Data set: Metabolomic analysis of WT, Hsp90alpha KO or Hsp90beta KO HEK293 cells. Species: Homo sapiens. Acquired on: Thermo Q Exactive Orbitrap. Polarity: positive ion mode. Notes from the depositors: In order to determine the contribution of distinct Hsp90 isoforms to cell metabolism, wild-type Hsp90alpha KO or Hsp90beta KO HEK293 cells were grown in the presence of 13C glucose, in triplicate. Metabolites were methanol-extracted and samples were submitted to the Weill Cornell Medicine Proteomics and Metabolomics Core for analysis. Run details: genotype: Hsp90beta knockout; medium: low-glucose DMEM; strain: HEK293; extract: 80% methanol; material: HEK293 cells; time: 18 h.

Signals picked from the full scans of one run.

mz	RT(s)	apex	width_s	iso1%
304.248	717	2.6e4	12	-
242.077	718	1.7e5	11	-
255.064	718	1.5e5	13	-
667.129	718	5.8e4	6	-
650.103	718	5.7e4	19	-
261.119	718	5.5e4	11	-
136.048	718	5.1e4	10	-
228.097	718	3.7e4	7	-
198.037	719	2.8e5	11	-
656.096	719	2.3e5	13	14
856.181	719	2.3e5	7	29
184.066	719	1.8e5	16	-
409.072	719	7.2e4	7	-
730.161	719	6.8e4	10	-
195.123	719	6.0e4	348	-
315.185	719	5.2e4	11	-
121.069	719	4.1e4	8	-
249.999	719	4.1e4	7	-
237.196	719	3.9e4	36	-
216.014	720	2.3e5	26	-
639.630	720	1.3e5	7	47
867.131	720	9.8e4	13	-
195.088	720	9.1e4	368	-
359.096	720	7.1e4	16	-
756.139	720	6.8e4	6	-
275.051	720	5.1e4	19	-
153.066	720	4.9e4	362	-
331.002	720	4.1e4	11	-
162.112	720	3.2e4	21	-
967.174	720	3.2e4	6	-
89.060	720	2.4e4	15	-
745.147	721	2.5e5	6	-
184.065	721	2.1e5	28	-
956.183	721	1.4e5	7	-
856.138	721	1.1e5	8	-
861.655	721	1.1e5	6	-
131.081	721	8.0e4	30	-
170.096	721	7.2e4	223	-
246.909	721	6.8e4	17	-
117.066	721	4.2e4	14	-
